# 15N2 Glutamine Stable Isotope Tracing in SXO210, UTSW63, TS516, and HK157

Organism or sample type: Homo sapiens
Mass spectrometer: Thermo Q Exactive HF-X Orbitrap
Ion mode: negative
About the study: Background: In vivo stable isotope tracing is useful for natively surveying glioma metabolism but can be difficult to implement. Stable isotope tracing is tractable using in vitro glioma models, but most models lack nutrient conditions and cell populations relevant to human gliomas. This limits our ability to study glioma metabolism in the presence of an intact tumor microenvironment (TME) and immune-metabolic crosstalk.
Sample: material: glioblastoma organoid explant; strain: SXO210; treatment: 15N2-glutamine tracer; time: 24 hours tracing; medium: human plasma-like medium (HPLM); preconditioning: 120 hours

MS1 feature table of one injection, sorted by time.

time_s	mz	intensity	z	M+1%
763	165.058	1.2e6	-	-
763	173.104	1.2e6	1	5
763	131.083	2.5e5	-	-
763	130.087	6.3e4	-	-
763	410.929	6.2e4	-	-
763	161.046	6.1e4	-	-
764	165.016	1.2e6	-	-
764	87.045	5.2e5	-	-
764	269.249	7.9e4	-	-
765	165.060	8.2e5	-	-
765	155.037	7.0e4	-	-
765	238.870	5.9e4	-	-
768	77.040	2.7e5	-	-
768	165.002	2.4e5	-	-
768	119.059	1.5e5	-	-
768	292.946	7.1e4	-	-
768	235.954	6.7e4	-	-
768	234.872	5.6e4	-	-
768	165.099	5.5e4	-	-
769	143.071	1.7e5	-	-
769	165.041	8.8e4	-	-
769	247.022	5.7e4	-	-
770	194.910	1.9e5	-	-
770	166.025	1.2e5	-	-
770	194.911	1.0e5	-	-
770	418.902	6.7e4	-	-
770	186.114	5.5e4	-	-
771	96.970	1.0e6	-	-
771	325.185	5.3e5	1	20
771	311.169	3.6e5	1	19
771	339.200	2.8e5	-	-
771	282.208	7.1e4	-	-
772	165.025	4.6e5	1	12
772	121.055	2.4e5	-	-
772	164.012	1.8e5	-	-
772	470.895	6.2e4	-	-
775	121.039	1.1e5	-	-
776	164.981	7.7e5	1	13
776	165.007	2.7e5	-	-
776	135.971	8.6e4	-	-
776	352.997	7.5e4	-	-
776	216.854	6.7e4	-	-
776	335.903	6.0e4	-	-
777	165.002	2.8e5	-	-
777	159.528	1.6e5	-	-
777	165.983	1.1e5	-	-
777	172.062	8.9e4	-	-
777	121.019	8.3e4	-	-
777	424.037	6.9e4	-	-
777	103.040	6.4e4	-	-
777	88.988	5.8e4	-	-
778	358.019	3.9e5	-	-
778	380.001	1.6e5	-	-
778	386.009	1.2e5	-	-
778	241.218	7.4e4	-	-
778	502.014	7.0e4	-	-
778	432.899	6.0e4	-	-
779	167.024	8.9e5	-	-
779	342.045	8.2e5	1	13
779	419.988	2.3e5	-	-
779	196.062	2.1e5	-	-
779	216.052	1.4e5	-	-
779	242.985	7.9e4	-	-
779	161.046	6.9e4	-	-
779	440.009	6.3e4	-	-
779	90.010	6.2e4	-	-
779	165.578	6.2e4	-	-
779	483.986	6.1e4	-	-
779	238.109	5.6e4	-	-
779	149.945	5.6e4	-	-
780	164.980	1.2e6	1	8
780	110.025	8.8e5	1	5
780	99.007	8.0e5	-	-
780	191.020	3.5e5	-	-
780	77.040	2.6e5	-	-
780	284.041	2.4e5	-	-
780	120.035	1.3e5	-	-
780	111.009	1.3e5	-	-
780	166.019	1.0e5	-	-
780	321.060	7.0e4	-	-
780	274.948	6.6e4	-	-
780	156.944	6.3e4	-	-
781	165.023	9.2e5	-	-
781	364.027	1.9e5	-	-
781	401.983	1.0e5	-	-
781	157.051	8.8e4	-	-
781	72.009	7.7e4	-	-
781	510.877	7.6e4	-	-
781	146.046	6.2e4	-	-
781	326.188	5.6e4	-	-
783	130.087	5.9e4	-	-
783	323.038	5.6e4	-	-
784	428.838	8.0e4	-	-
784	123.009	6.4e4	-	-
785	77.040	2.6e5	-	-
785	165.028	2.3e5	-	-
785	119.012	1.1e5	-	-
786	173.082	6.9e4	-	-
787	165.023	1.2e6	-	-
787	94.993	5.6e5	-	-
787	196.976	1.9e5	-	-
787	116.960	8.0e4	-	-
787	185.082	7.9e4	-	-
787	112.040	7.1e4	-	-
787	155.038	6.3e4	-	-
788	165.027	2.8e5	-	-
788	168.989	6.9e4	-	-
789	165.032	2.5e5	-	-
789	282.208	6.3e4	-	-
791	132.030	1.0e5	-	-
792	99.009	9.4e4	-	-
793	164.979	1.2e6	-	-
793	165.036	2.3e5	-	-
793	169.098	9.9e4	-	-
793	438.900	6.8e4	-	-
793	155.947	6.8e4	-	-
793	392.918	6.1e4	-	-
794	139.007	8.7e4	-	-
794	286.912	8.7e4	-	-
795	121.055	2.4e5	-	-
795	196.065	7.4e4	-	-
795	135.045	6.8e4	-	-
796	178.973	1.2e5	-	-
796	284.979	7.6e4	-	-
796	242.176	7.5e4	-	-
796	204.913	6.1e4	-	-
798	257.925	7.5e4	-	-
799	111.020	1.6e5	-	-
799	274.888	6.0e4	-	-
800	83.025	8.6e4	-	-
800	224.166	7.4e4	-	-
801	165.059	1.2e6	-	-
802	210.932	1.7e5	-	-
802	166.025	7.8e4	-	-
802	434.928	5.9e4	-	-
803	99.006	8.9e5	-	-
803	408.892	5.7e4	-	-
805	94.993	5.4e5	-	-
805	225.208	1.9e5	-	-
805	196.970	1.7e5	-	-
805	370.882	1.4e5	-	-
805	352.997	7.1e4	-	-
806	142.996	1.9e5	-	-
806	165.098	7.4e4	-	-
807	353.028	1.0e5	-	-
807	155.038	6.2e4	-	-
807	94.030	6.0e4	-	-
809	165.015	9.4e5	1	12
809	121.005	3.6e5	-	-
809	208.935	3.6e5	-	-
809	119.032	9.5e4	-	-
809	121.039	9.0e4	-	-
809	88.988	6.6e4	-	-
809	163.004	6.6e4	-	-
810	76.970	2.0e5	-	-
810	119.011	1.4e5	-	-
810	292.892	1.1e5	-	-
810	258.975	6.1e4	-	-
810	194.856	5.6e4	-	-
811	165.031	2.4e5	-	-
811	194.910	9.6e4	-	-
811	170.997	9.3e4	-	-
811	96.977	8.9e4	-	-
811	154.966	7.0e4	-	-
813	165.002	2.1e5	-	-
813	178.973	9.0e4	-	-
813	474.867	5.7e4	-	-
814	77.040	2.7e5	-	-
814	223.029	1.3e5	-	-
814	124.004	6.2e4	-	-
814	328.985	5.8e4	-	-
815	165.058	1.2e6	-	-
815	94.993	6.6e5	-	-
815	174.992	2.0e5	-	-
815	76.970	1.9e5	-	-
815	338.985	1.4e5	-	-
815	176.895	7.3e4	-	-
815	410.928	7.3e4	-	-
815	185.118	7.0e4	-	-
815	155.037	5.8e4	-	-
816	225.206	1.9e5	-	-
816	96.977	8.2e4	-	-
816	168.989	6.8e4	-	-
817	164.981	9.0e5	-	-
817	87.046	4.3e5	-	-
817	112.004	5.9e4	-	-
818	184.938	7.0e4	-	-
818	72.009	6.6e4	-	-
818	556.870	6.2e4	-	-
820	143.035	9.3e4	-	-
821	356.898	5.9e4	-	-
822	137.035	6.3e4	-	-
822	238.109	5.8e4	-	-
823	164.980	1.2e6	1	10
823	90.971	9.7e4	-	-
824	215.068	7.1e4	-	-
824	166.027	6.0e4	-	-
824	263.013	5.7e4	-	-
825	133.014	9.6e4	-	-
825	323.038	6.8e4	-	-
